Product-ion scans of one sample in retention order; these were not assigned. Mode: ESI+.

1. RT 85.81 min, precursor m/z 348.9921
| m/z | intensidad |
| :-: | :-: |
| 331.3007 | 100 |
| 321.3641 | 10 |
| 313.3822 | 11 |
| 305.3603 | 16 |
| 303.1895 | 8 |
| 291.1796 | 11 |
| 289.1124 | 23 |
| 264.0930 | 12 |
| 251.0505 | 8 |
| 235.0539 | 9 |
| 233.1129 | 6 |
| 181.0635 | 10 |
| 101.1313 | 6 |
| 87.0656 | 8 |

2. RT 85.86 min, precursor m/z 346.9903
| m/z | intensidad |
| :-: | :-: |
| 329.3466 | 100 |
| 311.1651 | 11 |
| 304.1965 | 14 |
| 303.1932 | 15 |
| 288.2238 | 8 |
| 287.1806 | 42 |
| 273.2267 | 17 |
| 262.0331 | 20 |
| 233.1015 | 14 |
| 193.0100 | 8 |
| 187.1077 | 32 |
| 163.1801 | 9 |
| 160.9496 | 13 |
| 118.0400 | 8 |

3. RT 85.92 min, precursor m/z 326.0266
| m/z | intensidad |
| :-: | :-: |
| 308.3031 | 33 |
| 307.3652 | 17 |
| 284.2319 | 7 |
| 281.2027 | 4 |
| 268.2220 | 4 |
| 267.0534 | 37 |
| 266.0541 | 100 |
| 265.2362 | 6 |
| 247.0103 | 3 |
| 237.2751 | 4 |
| 211.1765 | 6 |
| 172.1281 | 4 |
| 89.0488 | 3 |

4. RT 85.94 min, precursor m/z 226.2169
| m/z | intensidad |
| :-: | :-: |
| 209.1362 | 22 |
| 208.2162 | 82 |
| 184.9595 | 8 |
| 184.1537 | 42 |
| 181.1678 | 44 |
| 179.9682 | 12 |
| 167.1804 | 19 |
| 166.0283 | 100 |
| 162.9598 | 10 |
| 155.0859 | 12 |
| 154.0419 | 12 |
| 141.1813 | 8 |
| 127.0678 | 12 |
| 72.0620 | 19 |

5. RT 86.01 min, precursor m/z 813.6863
| m/z | intensidad |
| :-: | :-: |
| 797.6757 | 4 |
| 796.7418 | 8 |
| 795.8596 | 25 |
| 769.4437 | 4 |
| 755.6279 | 9 |
| 754.6677 | 10 |
| 753.8773 | 5 |
| 184.0128 | 100 |

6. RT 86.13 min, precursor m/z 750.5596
| m/z | intensidad |
| :-: | :-: |
| 733.4733 | 40 |
| 732.5415 | 74 |
| 714.6917 | 12 |
| 690.6553 | 44 |
| 665.6474 | 36 |
| 663.5486 | 26 |
| 626.6832 | 100 |
| 588.6818 | 13 |
| 390.3190 | 42 |
| 387.4308 | 13 |
| 364.3258 | 30 |
| 361.2507 | 16 |
| 185.0132 | 15 |
| 183.9596 | 63 |

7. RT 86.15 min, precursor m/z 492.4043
| m/z | intensidad |
| :-: | :-: |
| 483.7755 | 24 |
| 475.5013 | 66 |
| 474.5156 | 90 |
| 460.5215 | 13 |
| 447.4875 | 100 |
| 446.3767 | 14 |
| 434.3698 | 54 |
| 433.4058 | 34 |
| 432.3554 | 50 |
| 407.2566 | 23 |
| 320.0080 | 12 |
| 318.3420 | 12 |
| 270.3360 | 47 |
| 175.1024 | 13 |

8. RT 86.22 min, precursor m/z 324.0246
| m/z | intensidad |
| :-: | :-: |
| 307.2621 | 51 |
| 306.3266 | 100 |
| 305.2483 | 38 |
| 281.7529 | 24 |
| 280.0651 | 11 |
| 279.2214 | 10 |
| 278.2346 | 12 |
| 266.1580 | 19 |
| 265.1021 | 60 |
| 264.0550 | 95 |
| 239.1085 | 10 |
| 180.0301 | 16 |
| 179.0568 | 24 |
| 163.2067 | 16 |

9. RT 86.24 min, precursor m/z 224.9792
| m/z | intensidad |
| :-: | :-: |
| 224.9791 | 100 |
| 207.9759 | 1 |
| 197.0386 | 1 |
| 196.9663 | 2 |
| 184.9678 | 1 |
| 183.1128 | 1 |
| 179.0271 | 4 |
| 166.9786 | 1 |
| 166.9574 | 12 |
| 164.9226 | 1 |
| 162.0004 | 1 |
| 138.0005 | 3 |
| 105.0328 | 1 |

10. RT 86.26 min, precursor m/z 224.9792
| m/z | intensidad |
| :-: | :-: |
| 209.0005 | 8 |
| 208.1973 | 7 |
| 207.1853 | 96 |
| 197.2509 | 12 |
| 184.1092 | 25 |
| 183.0564 | 12 |
| 181.0891 | 7 |
| 179.0928 | 100 |
| 168.0928 | 11 |
| 165.0902 | 28 |
| 151.0858 | 25 |
| 137.0916 | 19 |
| 123.0942 | 11 |
| 109.1303 | 15 |

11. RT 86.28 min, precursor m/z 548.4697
| m/z | intensidad |
| :-: | :-: |
| 540.0914 | 30 |
| 532.5311 | 12 |
| 531.5634 | 63 |
| 530.5643 | 60 |
| 490.3975 | 20 |
| 489.3701 | 34 |
| 488.3599 | 29 |
| 475.4487 | 100 |
| 463.3291 | 22 |
| 419.3595 | 13 |
| 418.2762 | 9 |
| 361.3754 | 8 |
| 306.1989 | 24 |
| 305.2367 | 12 |

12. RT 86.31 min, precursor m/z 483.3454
| m/z | intensidad |
| :-: | :-: |
| 475.2311 | 22 |
| 466.3992 | 100 |
| 465.3652 | 98 |
| 447.3324 | 26 |
| 444.4062 | 14 |
| 439.2429 | 13 |
| 425.4033 | 32 |
| 424.3310 | 14 |
| 423.2603 | 60 |
| 398.2260 | 30 |
| 353.3936 | 23 |
| 351.3278 | 24 |
| 343.3197 | 12 |
| 329.3358 | 41 |

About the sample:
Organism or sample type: Homo sapiens
Mass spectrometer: LTQ Orbitrap Velos
Material: primary lung fibroblasts
Treatment: icMERS-CoV infection
Time: 36 h
Method: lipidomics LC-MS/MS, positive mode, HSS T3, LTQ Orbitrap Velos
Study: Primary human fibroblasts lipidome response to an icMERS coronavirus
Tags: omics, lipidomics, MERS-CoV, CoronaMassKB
